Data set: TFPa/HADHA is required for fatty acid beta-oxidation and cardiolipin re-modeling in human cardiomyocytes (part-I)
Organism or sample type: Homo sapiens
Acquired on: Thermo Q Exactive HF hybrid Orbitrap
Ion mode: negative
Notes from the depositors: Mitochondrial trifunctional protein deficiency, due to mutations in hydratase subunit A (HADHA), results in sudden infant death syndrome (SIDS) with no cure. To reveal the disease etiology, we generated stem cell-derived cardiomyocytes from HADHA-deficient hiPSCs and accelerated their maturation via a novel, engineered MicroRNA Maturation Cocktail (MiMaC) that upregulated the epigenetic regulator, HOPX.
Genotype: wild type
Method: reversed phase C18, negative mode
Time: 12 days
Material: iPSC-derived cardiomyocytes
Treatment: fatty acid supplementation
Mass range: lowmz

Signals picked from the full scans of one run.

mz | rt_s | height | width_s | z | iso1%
212.1307 | 291 | 7.9e5 | 14 | - | -
766.5381 | 291 | 2.7e5 | 5 | 1 | 41
215.8960 | 291 | 1.3e5 | 6 | - | -
554.4790 | 291 | 1.3e5 | 3 | - | -
212.0157 | 292 | 7.3e5 | 6 | - | -
788.5229 | 292 | 5.4e5 | 4 | 1 | 52
208.3505 | 292 | 1.4e5 | 15 | - | -
744.5646 | 293 | 2.2e5 | 3 | 1 | 68
114.9350 | 293 | 2.0e5 | 9 | - | -
793.5715 | 293 | 1.2e5 | 7 | - | -
134.8935 | 293 | 7.3e5 | 4 | - | -
758.5793 | 293 | 6.2e5 | 3 | 1 | 38
136.8905 | 293 | 2.0e5 | 3 | - | -
734.5354 | 293 | 1.8e5 | 3 | 1 | 30
698.5581 | 293 | 1.4e5 | 2 | - | -
212.0525 | 294 | 1.5e5 | 5 | - | -
171.1382 | 294 | 1.5e5 | 3 | - | -
303.2329 | 294 | 1.3e5 | 3 | - | -
701.5137 | 295 | 4.1e5 | 4 | 1 | 45
209.6403 | 295 | 3.2e5 | 4 | - | -
742.5400 | 295 | 2.8e5 | 4 | - | -
794.5342 | 295 | 2.5e5 | 6 | 1 | 50
688.4936 | 295 | 2.4e5 | 6 | - | -
898.5791 | 295 | 2.0e5 | 5 | - | -
209.6465 | 295 | 1.9e5 | 4 | - | -
481.3307 | 295 | 1.7e5 | 6 | - | -
209.8912 | 295 | 1.7e5 | 4 | - | -
311.1687 | 295 | 1.5e5 | 4 | - | -
761.5180 | 295 | 1.3e5 | 4 | - | -
204.1442 | 295 | 3.9e5 | 5 | - | -
204.1502 | 295 | 2.1e5 | 4 | - | -
204.3950 | 295 | 2.0e5 | 4 | - | -
816.1486 | 295 | 1.2e5 | 2 | - | -
211.2269 | 295 | 1.8e5 | 4 | - | -
212.9273 | 296 | 1.8e5 | 6 | - | -
762.5305 | 296 | 8.4e5 | 3 | 1 | 42
580.4948 | 296 | 5.6e5 | 4 | 1 | 31
570.4660 | 296 | 3.5e5 | 3 | 1 | 33
775.5977 | 296 | 2.8e5 | 5 | 1 | 75
534.4881 | 296 | 1.2e5 | 2 | - | -
805.5701 | 297 | 2.1e5 | 5 | - | -
792.5324 | 297 | 1.8e5 | 5 | - | -
597.4849 | 297 | 1.5e5 | 2 | - | -
369.2410 | 297 | 1.2e5 | 5 | - | -
215.8990 | 297 | 1.8e5 | 7 | - | -
793.5378 | 297 | 1.7e5 | 4 | - | -
212.0966 | 298 | 2.0e5 | 6 | - | -
772.5303 | 298 | 1.9e5 | 3 | 1 | 57
184.6272 | 298 | 1.3e5 | 3 | - | -
892.6090 | 298 | 2.5e5 | 5 | 1 | 61
413.3639 | 298 | 2.0e5 | 3 | - | -
796.5510 | 298 | 1.4e5 | 2 | - | -
578.4180 | 298 | 1.3e5 | 3 | - | -
873.5871 | 298 | 1.3e5 | 3 | 1 | 34
212.1339 | 299 | 5.6e5 | 3 | - | -
130.0399 | 299 | 3.3e5 | 28 | - | -
144.0556 | 299 | 2.6e5 | 31 | - | -
393.3740 | 299 | 1.2e5 | 2 | - | -
212.0205 | 299 | 5.9e5 | 4 | - | -
768.5556 | 299 | 1.2e5 | 2 | - | -
135.0347 | 300 | 1.7e5 | 19 | - | -
304.2429 | 300 | 1.5e5 | 9 | - | -
239.0953 | 300 | 1.2e5 | 4 | - | -
778.5608 | 300 | 2.3e5 | 2 | - | -
210.6484 | 300 | 1.2e5 | 3 | - | -
212.0590 | 301 | 4.0e5 | 28 | - | -
211.2262 | 301 | 1.9e5 | 4 | - | -
212.9280 | 301 | 1.8e5 | 4 | - | -
913.5816 | 301 | 1.5e5 | 3 | - | -
297.0470 | 301 | 1.2e5 | 3 | - | -
313.0785 | 302 | 1.2e6 | 3 | 1 | 24
239.0593 | 302 | 1.0e6 | 3 | - | -
165.0399 | 302 | 6.6e5 | 3 | - | -
187.3835 | 302 | 4.8e5 | 5 | - | -
889.5825 | 302 | 4.0e5 | 4 | 1 | 50
507.4886 | 302 | 3.3e5 | 2 | 1 | 19
223.0278 | 302 | 3.1e5 | 2 | - | -
187.3889 | 302 | 2.3e5 | 5 | - | -
187.6345 | 302 | 2.0e5 | 4 | - | -
191.1311 | 302 | 1.9e5 | 3 | - | -
286.1116 | 302 | 1.7e5 | 15 | - | -
279.2329 | 302 | 1.6e5 | 16 | - | -
545.4639 | 302 | 1.5e5 | 5 | - | -
749.1490 | 302 | 1.4e5 | 3 | - | -
846.5276 | 302 | 1.3e5 | 2 | - | -
166.0397 | 302 | 1.2e5 | 2 | - | -
543.4664 | 303 | 4.8e5 | 5 | - | -
667.4729 | 303 | 4.4e5 | 4 | 1 | 44
269.0883 | 303 | 3.6e5 | 29 | - | -
571.4888 | 303 | 2.8e5 | 5 | - | -
288.0307 | 303 | 2.4e5 | 8 | - | -
141.8777 | 303 | 1.6e5 | 2 | - | -
256.0829 | 303 | 1.4e5 | 6 | - | -
156.0557 | 303 | 2.0e5 | 4 | - | -
212.0182 | 303 | 8.2e5 | 24 | 1 | 12
544.4700 | 304 | 1.6e5 | 5 | - | -
746.5141 | 304 | 1.1e6 | 5 | 1 | 54
570.4855 | 304 | 8.9e5 | 5 | - | -
508.3760 | 304 | 2.0e5 | 11 | - | -
417.3224 | 304 | 1.6e5 | 4 | - | -
